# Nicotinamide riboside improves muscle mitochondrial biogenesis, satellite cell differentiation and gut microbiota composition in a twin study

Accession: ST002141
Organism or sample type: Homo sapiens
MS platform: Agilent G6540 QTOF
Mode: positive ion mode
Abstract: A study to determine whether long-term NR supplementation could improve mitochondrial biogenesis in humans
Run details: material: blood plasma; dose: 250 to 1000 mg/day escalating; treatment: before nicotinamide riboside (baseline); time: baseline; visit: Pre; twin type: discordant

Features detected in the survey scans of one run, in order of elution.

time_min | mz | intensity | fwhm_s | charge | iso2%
2.23 | 385.348 | 4.6e2 | 4 | - | -
2.24 | 311.314 | 1.0e3 | 69 | - | -
2.24 | 425.366 | 8.5e2 | 8 | - | -
2.24 | 184.060 | 5.1e2 | 4 | - | -
2.24 | 206.190 | 5.0e2 | 7 | - | -
2.24 | 604.388 | 4.0e2 | 6 | - | -
2.25 | 365.344 | 6.4e2 | 12 | - | -
2.26 | 271.094 | 1.2e3 | 4 | - | -
2.26 | 448.306 | 4.2e2 | 4 | - | -
2.27 | 452.279 | 1.0e3 | 5 | - | -
2.27 | 428.337 | 9.8e2 | 50 | - | -
2.27 | 159.065 | 8.4e2 | 4 | - | -
2.27 | 210.159 | 5.6e2 | 5 | - | -
2.27 | 115.086 | 4.7e2 | 8 | - | -
2.28 | 474.260 | 4.9e2 | 4 | - | -
2.29 | 299.140 | 1.2e3 | 4 | - | -
2.29 | 90.092 | 1.0e3 | 4 | - | -
2.29 | 391.285 | 7.0e2 | 11 | - | -
2.29 | 158.067 | 5.6e2 | 11 | - | -
2.29 | 208.168 | 4.2e2 | 9 | - | -
2.30 | 239.150 | 8.6e2 | 9 | - | -
2.31 | 540.447 | 1.7e3 | 111 | - | -
2.31 | 195.146 | 6.2e2 | 4 | - | -
2.31 | 440.383 | 5.4e2 | 11 | - | -
2.31 | 337.317 | 4.9e2 | 13 | - | -
2.31 | 283.177 | 3.9e2 | 12 | - | -
2.32 | 138.056 | 6.3e2 | 7 | - | -
2.32 | 453.343 | 4.6e2 | 7 | - | -
2.32 | 222.111 | 4.6e2 | 13 | - | -
2.32 | 199.181 | 3.8e2 | 7 | - | -
2.33 | 109.076 | 7.1e2 | 43 | - | -
2.33 | 354.341 | 4.8e2 | 6 | - | -
2.33 | 346.134 | 4.1e2 | 6 | - | -
2.34 | 466.298 | 1.7e3 | 3 | - | -
2.34 | 282.279 | 9.5e2 | 7 | - | -
2.34 | 488.279 | 6.2e2 | 3 | - | -
2.34 | 218.049 | 4.5e2 | 3 | - | -
2.34 | 156.113 | 4.3e2 | 5 | - | -
2.34 | 396.361 | 4.1e2 | 5 | - | -
2.34 | 157.170 | 4.1e2 | 46 | - | -
2.35 | 151.096 | 2.2e3 | 105 | - | -
2.35 | 212.144 | 1.4e3 | 10 | - | -
2.35 | 528.425 | 3.9e2 | 6 | - | -
2.36 | 250.144 | 1.5e3 | 4 | - | -
2.36 | 541.451 | 5.0e2 | 7 | - | -
2.37 | 122.054 | 8.7e2 | 23 | - | -
2.37 | 199.130 | 6.7e2 | 8 | - | -
2.37 | 672.526 | 4.6e2 | 18 | - | -
2.37 | 710.205 | 4.6e2 | 18 | - | -
2.37 | 193.143 | 4.2e2 | 13 | - | -
2.37 | 115.086 | 3.8e2 | 4 | - | -
2.38 | 227.174 | 1.3e3 | 12 | - | -
2.38 | 601.475 | 4.6e2 | 3 | - | -
2.38 | 325.202 | 4.4e2 | 5 | - | -
2.38 | 372.272 | 4.0e2 | 21 | - | -
2.38 | 313.330 | 3.9e2 | 12 | - | -
2.39 | 137.071 | 1.7e3 | 4 | - | -
2.39 | 139.050 | 5.1e2 | 37 | - | -
2.39 | 422.348 | 5.0e2 | 12 | - | -
2.39 | 158.963 | 4.7e2 | 18 | - | -
2.40 | 226.182 | 9.3e2 | 13 | - | -
2.40 | 195.150 | 4.8e2 | 4 | - | -
2.40 | 223.216 | 4.4e2 | 12 | - | -
2.40 | 262.255 | 4.1e2 | 7 | - | -
2.41 | 308.293 | 1.5e3 | 4 | - | -
2.41 | 386.124 | 7.4e2 | 21 | - | -
2.41 | 388.259 | 6.5e2 | 5 | - | -
2.41 | 272.232 | 5.8e2 | 8 | - | -
2.41 | 203.062 | 5.3e2 | 5 | - | -
2.41 | 759.568 | 4.7e2 | 12 | - | -
2.41 | 155.117 | 4.5e2 | 5 | - | -
2.42 | 391.342 | 8.1e2 | 20 | - | -
2.42 | 538.537 | 6.0e2 | 15 | - | -
2.42 | 214.183 | 5.4e2 | 4 | - | -
2.42 | 155.081 | 5.3e2 | 6 | - | -
2.42 | 319.285 | 4.6e2 | 15 | - | -
2.42 | 523.358 | 3.9e2 | 5 | - | -
2.43 | 363.310 | 7.9e2 | 12 | - | -
2.43 | 171.149 | 6.1e2 | 27 | - | -
2.43 | 523.286 | 4.3e2 | 4 | - | -
2.44 | 304.129 | 1.0e3 | 3 | - | -
2.44 | 336.318 | 8.3e2 | 9 | - | -
2.44 | 385.350 | 4.8e2 | 8 | - | -
2.44 | 208.135 | 4.2e2 | 4 | - | -
2.44 | 283.178 | 3.8e2 | 3 | - | -
2.45 | 105.041 | 4.8e2 | 5 | - | -
2.45 | 90.935 | 4.3e2 | 13 | - | -
2.46 | 537.535 | 1.1e3 | 89 | - | -
2.46 | 358.093 | 7.5e2 | 17 | - | -
2.46 | 326.111 | 5.0e2 | 5 | - | -
2.46 | 224.132 | 4.1e2 | 7 | - | -
2.46 | 396.356 | 3.8e2 | 8 | - | -
2.47 | 378.323 | 7.8e2 | 8 | - | -
2.47 | 229.198 | 7.6e2 | 34 | - | -
2.47 | 156.112 | 5.2e2 | 5 | - | -
2.47 | 251.184 | 4.5e2 | 8 | - | -
2.48 | 168.122 | 9.0e2 | 35 | - | -
2.48 | 498.399 | 4.3e2 | 8 | - | -
2.49 | 364.341 | 1.8e3 | 107 | - | -
2.49 | 336.311 | 9.9e2 | 16 | - | -
2.49 | 199.180 | 5.2e2 | 7 | - | -
2.49 | 364.142 | 4.5e2 | 5 | - | -
2.49 | 123.094 | 3.8e2 | 4 | - | -
2.50 | 270.042 | 1.2e3 | 4 | - | -
2.50 | 186.113 | 1.0e3 | 4 | - | -
2.50 | 325.204 | 4.7e2 | 7 | - | -
2.50 | 510.359 | 4.1e2 | 5 | - | -
2.50 | 243.209 | 3.8e2 | 7 | - | -
2.51 | 430.294 | 9.0e2 | 5 | 1 | -
2.51 | 257.221 | 5.0e2 | 5 | - | -
2.51 | 408.330 | 4.3e2 | 6 | - | -
2.52 | 488.298 | 1.3e3 | 5 | - | -
2.52 | 203.065 | 7.4e2 | 4 | - | -
2.52 | 158.117 | 7.2e2 | 6 | - | -
2.52 | 137.070 | 5.4e2 | 7 | - | -
2.52 | 364.307 | 4.3e2 | 5 | - | -
2.52 | 679.505 | 3.9e2 | 9 | - | -
2.52 | 147.057 | 3.9e2 | 7 | - | -
2.54 | 600.467 | 1.2e3 | 50 | - | -
2.54 | 448.307 | 9.2e2 | 7 | 1 | -
2.54 | 351.329 | 7.3e2 | 9 | - | -
2.54 | 251.154 | 5.1e2 | 12 | - | -
2.54 | 131.163 | 4.0e2 | 6 | - | -
2.55 | 260.152 | 1.4e3 | 4 | - | -
2.55 | 466.316 | 9.2e2 | 7 | 1 | -
2.55 | 111.091 | 4.8e2 | 5 | - | -
2.56 | 277.079 | 8.5e2 | 4 | - | -
2.56 | 237.232 | 6.3e2 | 9 | - | -
2.56 | 300.203 | 6.0e2 | 17 | - | -
2.56 | 105.042 | 5.6e2 | 10 | - | -
2.57 | 346.130 | 6.0e2 | 7 | - | -
2.57 | 243.205 | 6.0e2 | 10 | - | -
2.57 | 174.123 | 5.0e2 | 10 | - | -
2.57 | 127.086 | 4.8e2 | 12 | - | -
2.57 | 315.087 | 4.1e2 | 4 | - | -
2.57 | 250.178 | 3.8e2 | 11 | - | -
2.58 | 114.128 | 1.0e3 | 6 | - | -
2.58 | 279.169 | 8.2e2 | 4 | - | -
2.58 | 364.142 | 6.4e2 | 9 | - | -
2.58 | 300.041 | 6.3e2 | 6 | - | -
2.58 | 330.099 | 4.1e2 | 6 | - | -
2.58 | 408.178 | 3.8e2 | 9 | - | -
2.59 | 64.016 | 2.2e3 | 10 | - | -
2.59 | 114.054 | 1.5e3 | 4 | - | -
2.59 | 382.379 | 1.1e3 | 6 | - | -
2.59 | 266.172 | 7.4e2 | 5 | - | -
2.59 | 182.101 | 5.1e2 | 3 | - | -
2.59 | 334.137 | 4.8e2 | 4 | - | -
2.59 | 182.986 | 4.5e2 | 6 | - | -
2.59 | 406.330 | 4.4e2 | 4 | - | -
2.59 | 347.312 | 4.3e2 | 4 | - | -
2.60 | 259.013 | 1.3e3 | 5 | - | -
2.60 | 425.366 | 8.2e2 | 56 | - | -
2.60 | 707.492 | 7.5e2 | 20 | - | -
2.60 | 272.234 | 5.6e2 | 21 | - | -
2.60 | 679.512 | 4.9e2 | 9 | - | -
2.60 | 498.406 | 4.2e2 | 7 | - | -
2.60 | 133.076 | 4.0e2 | 8 | - | -
2.61 | 302.196 | 1.2e3 | 4 | - | -
2.61 | 158.068 | 8.1e2 | 4 | - | -
2.61 | 146.081 | 3.8e2 | 4 | - | -
2.62 | 122.081 | 1.2e3 | 20 | - | -
2.62 | 688.521 | 8.1e2 | 3 | - | -
2.62 | 251.183 | 5.6e2 | 10 | - | -
2.62 | 210.160 | 5.3e2 | 9 | - | -
2.63 | 288.088 | 4.4e2 | 12 | - | -
2.63 | 290.105 | 4.0e2 | 4 | - | -
2.64 | 288.290 | 1.8e3 | 109 | - | -
2.64 | 572.456 | 4.7e2 | 11 | - | -
2.64 | 312.157 | 4.6e2 | 9 | - | -
2.64 | 147.983 | 4.2e2 | 12 | - | -
2.65 | 226.179 | 1.0e3 | 14 | - | -
2.65 | 428.340 | 7.6e2 | 5 | - | -
2.65 | 274.015 | 6.8e2 | 14 | - | -
2.65 | 193.141 | 6.3e2 | 4 | - | -
2.65 | 364.303 | 3.8e2 | 5 | - | -
2.66 | 227.175 | 1.4e3 | 10 | - | -
2.66 | 209.103 | 1.3e3 | 4 | - | -
2.66 | 541.449 | 5.2e2 | 22 | - | -
2.66 | 659.515 | 4.6e2 | 26 | - | -
2.66 | 226.127 | 4.4e2 | 7 | - | -
2.67 | 226.159 | 1.5e3 | 101 | - | -
2.67 | 231.084 | 1.3e3 | 4 | - | -
2.67 | 428.379 | 7.1e2 | 7 | - | -
2.67 | 265.114 | 5.1e2 | 7 | - | -
2.67 | 208.135 | 3.8e2 | 9 | - | -
2.68 | 585.476 | 5.1e2 | 16 | - | -
2.68 | 162.128 | 5.1e2 | 18 | - | -
2.69 | 299.139 | 1.1e3 | 5 | - | -
2.69 | 601.471 | 4.5e2 | 9 | - | -
2.70 | 199.133 | 5.9e2 | 10 | - | -
2.70 | 195.148 | 5.1e2 | 3 | - | -
2.70 | 759.573 | 4.0e2 | 23 | - | -
2.71 | 372.273 | 4.6e2 | 7 | - | -
2.73 | 158.154 | 7.5e2 | 20 | - | -
2.73 | 309.297 | 6.5e2 | 18 | - | -
2.73 | 391.342 | 6.2e2 | 13 | - | -
2.73 | 193.143 | 5.8e2 | 31 | - | -
2.73 | 737.219 | 3.8e2 | 6 | - | -
2.74 | 210.162 | 7.5e2 | 7 | - | -
2.74 | 351.328 | 6.6e2 | 4 | - | -
2.74 | 155.117 | 5.3e2 | 7 | - | -
2.74 | 396.327 | 4.7e2 | 4 | - | -
2.74 | 396.358 | 4.6e2 | 19 | - | -
2.74 | 472.373 | 4.4e2 | 9 | - | -
2.75 | 208.170 | 3.9e2 | 23 | - | -
2.76 | 378.326 | 9.2e2 | 33 | - | -
2.76 | 115.086 | 4.9e2 | 13 | - | -
2.76 | 410.347 | 4.0e2 | 7 | - | -
2.77 | 192.101 | 6.5e2 | 4 | - | -
2.77 | 429.340 | 3.9e2 | 10 | - | -
2.78 | 242.221 | 6.5e2 | 35 | - | -
2.78 | 109.075 | 5.5e2 | 5 | - | -
2.78 | 199.179 | 4.3e2 | 9 | - | -
2.78 | 364.146 | 3.8e2 | 8 | - | -
2.78 | 279.161 | 3.8e2 | 13 | - | -
2.78 | 369.344 | 3.8e2 | 8 | - | -
2.79 | 229.197 | 7.7e2 | 16 | - | -
2.79 | 318.190 | 4.9e2 | 9 | - | -
2.79 | 111.091 | 4.4e2 | 33 | - | -
2.79 | 386.178 | 4.3e2 | 5 | - | -
2.80 | 144.102 | 7.7e2 | 4 | - | -
2.80 | 276.194 | 6.9e2 | 6 | - | -
2.80 | 236.939 | 4.0e2 | 9 | - | -
2.81 | 336.315 | 1.0e3 | 32 | - | -
2.81 | 364.197 | 8.3e2 | 5 | - | -
2.81 | 222.114 | 5.5e2 | 15 | - | -
2.81 | 679.511 | 4.9e2 | 20 | - | -
2.81 | 280.239 | 4.9e2 | 11 | - | -
2.81 | 626.521 | 4.8e2 | 7 | - | -
2.81 | 538.539 | 4.6e2 | 12 | - | -
2.81 | 173.128 | 4.5e2 | 11 | - | -
2.82 | 227.173 | 1.1e3 | 4 | - | -
2.82 | 164.127 | 8.9e2 | 4 | - | -
2.82 | 144.065 | 5.9e2 | 4 | - | -
2.82 | 907.531 | 3.9e2 | 6 | - | -
2.83 | 909.546 | 1.3e3 | 7 | 1 | -
2.83 | 214.180 | 4.5e2 | 12 | - | -
2.83 | 319.283 | 4.0e2 | 5 | - | -
2.84 | 428.383 | 7.2e2 | 20 | - | -
2.84 | 887.561 | 4.3e2 | 4 | - | -
2.84 | 453.341 | 4.2e2 | 7 | - | -
2.84 | 665.459 | 3.9e2 | 21 | - | -
2.85 | 243.134 | 6.6e2 | 6 | - | -
2.85 | 90.935 | 5.1e2 | 7 | - | -
2.85 | 181.169 | 4.8e2 | 26 | - | -
2.85 | 931.527 | 4.3e2 | 6 | - | -
2.85 | 127.087 | 3.8e2 | 4 | - | -
2.86 | 625.518 | 6.8e2 | 6 | - | -
2.86 | 160.108 | 6.7e2 | 4 | - | -
2.86 | 169.132 | 5.1e2 | 4 | - | -
2.86 | 385.351 | 4.2e2 | 28 | - | -
2.86 | 352.319 | 4.1e2 | 4 | - | -
2.86 | 170.126 | 3.8e2 | 5 | - | -
2.87 | 180.102 | 6.9e2 | 5 | - | -
2.87 | 372.346 | 4.0e2 | 5 | - | -
2.87 | 117.138 | 3.9e2 | 4 | - | -
2.89 | 422.349 | 4.9e2 | 18 | - | -
2.89 | 256.177 | 4.4e2 | 10 | - | -
2.89 | 538.546 | 3.8e2 | 4 | - | -
2.90 | 234.221 | 6.2e2 | 7 | - | -
2.90 | 541.446 | 6.1e2 | 6 | - | -
2.90 | 224.129 | 5.6e2 | 3 | - | -
2.90 | 76.076 | 5.3e2 | 6 | - | -
2.90 | 119.089 | 5.0e2 | 17 | - | -
2.91 | 227.176 | 1.1e3 | 5 | - | -
2.91 | 702.536 | 7.6e2 | 6 | - | -
2.91 | 289.292 | 6.8e2 | 7 | - | -
2.92 | 90.935 | 8.2e2 | 2 | - | -
2.92 | 675.677 | 4.3e2 | 38 | - | -
2.92 | 195.183 | 4.3e2 | 6 | - | -
2.92 | 453.339 | 4.1e2 | 8 | - | -
2.92 | 518.320 | 4.0e2 | 5 | - | -
2.92 | 105.041 | 4.0e2 | 12 | - | -
2.92 | 176.143 | 3.8e2 | 12 | - | -
2.93 | 213.145 | 6.4e2 | 12 | - | -
2.93 | 146.118 | 6.4e2 | 6 | - | -
2.93 | 256.174 | 5.2e2 | 4 | - | -
2.94 | 145.985 | 1.0e3 | 8 | - | -
2.94 | 257.222 | 6.8e2 | 32 | - | -
2.94 | 155.118 | 5.9e2 | 7 | - | -
2.94 | 746.562 | 5.3e2 | 12 | - | -
2.94 | 541.453 | 4.8e2 | 7 | - | -
2.94 | 272.235 | 4.6e2 | 8 | - | -
2.94 | 166.087 | 4.3e2 | 6 | - | -
2.94 | 196.146 | 4.3e2 | 6 | - | -
2.95 | 881.515 | 9.7e2 | 4 | 1 | -
2.95 | 156.112 | 6.2e2 | 13 | - | -
2.95 | 145.134 | 4.8e2 | 5 | - | -
2.96 | 194.118 | 2.0e3 | 65 | - | -
2.96 | 599.502 | 1.2e3 | 7 | - | -
2.96 | 262.253 | 6.6e2 | 9 | - | -
2.96 | 557.445 | 5.8e2 | 39 | - | -
2.96 | 141.102 | 4.7e2 | 21 | - | -
2.97 | 286.141 | 2.1e3 | 5 | 1 | -
2.98 | 440.380 | 4.8e2 | 9 | - | -
2.98 | 325.200 | 4.7e2 | 12 | - | -
2.98 | 334.136 | 4.3e2 | 8 | - | -
2.98 | 174.126 | 3.8e2 | 8 | - | -
2.99 | 105.954 | 1.7e3 | 101 | - | -
2.99 | 285.299 | 6.2e2 | 19 | - | -
2.99 | 351.328 | 5.9e2 | 10 | - | -
2.99 | 195.186 | 4.9e2 | 7 | - | -
3.00 | 282.279 | 7.3e2 | 16 | - | -
3.00 | 428.383 | 7.1e2 | 4 | - | -
3.01 | 391.342 | 7.9e2 | 12 | - | -
3.01 | 498.401 | 5.2e2 | 7 | - | -
3.02 | 197.129 | 1.4e3 | 6 | - | -
3.02 | 377.327 | 1.1e3 | 65 | - | -
3.02 | 283.174 | 4.4e2 | 14 | - | -
3.03 | 276.196 | 1.1e3 | 35 | - | -
3.03 | 428.337 | 8.4e2 | 23 | - | -
3.03 | 484.407 | 5.7e2 | 9 | - | -
3.03 | 231.170 | 5.1e2 | 8 | - | -
3.03 | 450.318 | 5.0e2 | 9 | - | -
3.03 | 538.538 | 4.7e2 | 13 | - | -
3.03 | 365.346 | 4.6e2 | 14 | - | -
3.03 | 710.207 | 4.2e2 | 24 | - | -
3.03 | 372.277 | 4.0e2 | 5 | - | -
3.04 | 129.102 | 8.2e2 | 23 | - | -
3.04 | 199.128 | 6.9e2 | 16 | - | -
3.04 | 603.535 | 5.0e2 | 7 | - | -
3.04 | 223.217 | 4.1e2 | 18 | - | -
3.04 | 659.508 | 3.9e2 | 5 | - | -
3.05 | 312.326 | 1.0e3 | 28 | - | -
3.05 | 409.370 | 7.5e2 | 29 | - | -
3.05 | 114.090 | 6.0e2 | 6 | - | -
3.05 | 359.126 | 6.0e2 | 9 | - | -
3.05 | 319.286 | 4.9e2 | 12 | - | -
3.05 | 440.387 | 3.9e2 | 4 | - | -
3.06 | 386.125 | 7.6e2 | 9 | - | -
3.06 | 349.295 | 4.5e2 | 5 | - | -
3.06 | 244.264 | 3.9e2 | 14 | - | -
3.07 | 312.156 | 5.6e2 | 18 | - | -
3.07 | 150.125 | 5.3e2 | 6 | - | -
3.07 | 585.475 | 5.0e2 | 25 | - | -
3.07 | 266.103 | 3.8e2 | 5 | - | -
3.09 | 150.112 | 1.0e3 | 6 | - | -
3.09 | 337.143 | 8.0e2 | 18 | - | -
3.09 | 358.090 | 6.6e2 | 3 | - | -
3.09 | 243.207 | 5.6e2 | 9 | - | -
3.09 | 351.332 | 5.6e2 | 5 | - | -
3.09 | 364.142 | 5.3e2 | 15 | - | -
3.09 | 410.348 | 5.2e2 | 6 | - | -
3.09 | 672.527 | 4.8e2 | 9 | - | -
3.09 | 172.099 | 4.3e2 | 9 | - | -
3.10 | 601.520 | 5.1e2 | 10 | - | -
3.10 | 347.316 | 4.7e2 | 12 | - | -
3.10 | 125.089 | 4.3e2 | 8 | - | -
3.10 | 277.201 | 4.2e2 | 7 | - | -
3.11 | 469.391 | 8.1e2 | 15 | - | -
3.11 | 157.170 | 5.7e2 | 10 | - | -
3.11 | 541.451 | 4.6e2 | 16 | - | -
3.12 | 311.314 | 9.7e2 | 24 | - | -
3.12 | 645.496 | 4.8e2 | 9 | - | -
3.13 | 229.199 | 6.6e2 | 7 | - | -
3.13 | 520.335 | 6.5e2 | 5 | - | -
3.13 | 372.273 | 4.3e2 | 4 | - | -
3.13 | 203.061 | 4.2e2 | 3 | - | -
3.13 | 62.929 | 4.1e2 | 12 | - | -
3.14 | 86.908 | 1.4e3 | 4 | - | -
3.15 | 227.173 | 1.2e3 | 20 | - | -
3.15 | 272.232 | 6.6e2 | 20 | - | -
3.15 | 557.443 | 6.5e2 | 17 | - | -
3.15 | 125.938 | 6.1e2 | 4 | - | -
3.15 | 566.570 | 4.2e2 | 7 | - | -
3.15 | 195.150 | 3.8e2 | 4 | - | -
3.16 | 119.089 | 6.9e2 | 9 | - | -
3.16 | 237.234 | 6.6e2 | 6 | - | -
3.16 | 472.373 | 5.4e2 | 19 | - | -
3.16 | 351.329 | 5.3e2 | 7 | - | -
3.16 | 210.159 | 4.7e2 | 11 | - | -
3.17 | 469.395 | 9.2e2 | 18 | - | -
3.17 | 162.127 | 4.5e2 | 26 | - | -
3.17 | 282.277 | 3.9e2 | 6 | - | -
3.17 | 224.128 | 3.9e2 | 3 | - | -
3.17 | 133.076 | 3.9e2 | 12 | - | -
3.17 | 422.350 | 3.8e2 | 6 | - | -
3.18 | 132.102 | 1.8e3 | 80 | - | -
3.18 | 226.179 | 8.0e2 | 7 | - | -
3.18 | 266.172 | 5.9e2 | 5 | - | -
3.18 | 199.128 | 5.5e2 | 10 | - | -
3.18 | 688.519 | 4.9e2 | 14 | - | -
3.19 | 114.055 | 7.6e2 | 5 | - | -
3.19 | 158.963 | 6.0e2 | 32 | - | -
3.19 | 359.122 | 5.0e2 | 4 | - | -
3.19 | 746.559 | 4.9e2 | 5 | - | -
3.19 | 114.091 | 4.5e2 | 6 | - | -
3.20 | 381.340 | 7.2e2 | 7 | - | -
3.20 | 708.496 | 6.6e2 | 14 | - | -
3.20 | 153.138 | 4.4e2 | 15 | - | -
3.20 | 142.096 | 4.0e2 | 18 | - | -
3.21 | 195.185 | 5.3e2 | 8 | - | -
3.21 | 333.298 | 5.3e2 | 7 | - | -
3.21 | 309.298 | 4.7e2 | 6 | - | -
3.21 | 408.333 | 4.4e2 | 13 | - | -
3.22 | 109.076 | 5.4e2 | 24 | - | -
3.22 | 406.329 | 4.3e2 | 4 | - | -
3.23 | 212.146 | 8.4e2 | 4 | - | -
3.23 | 206.191 | 3.9e2 | 6 | - | -
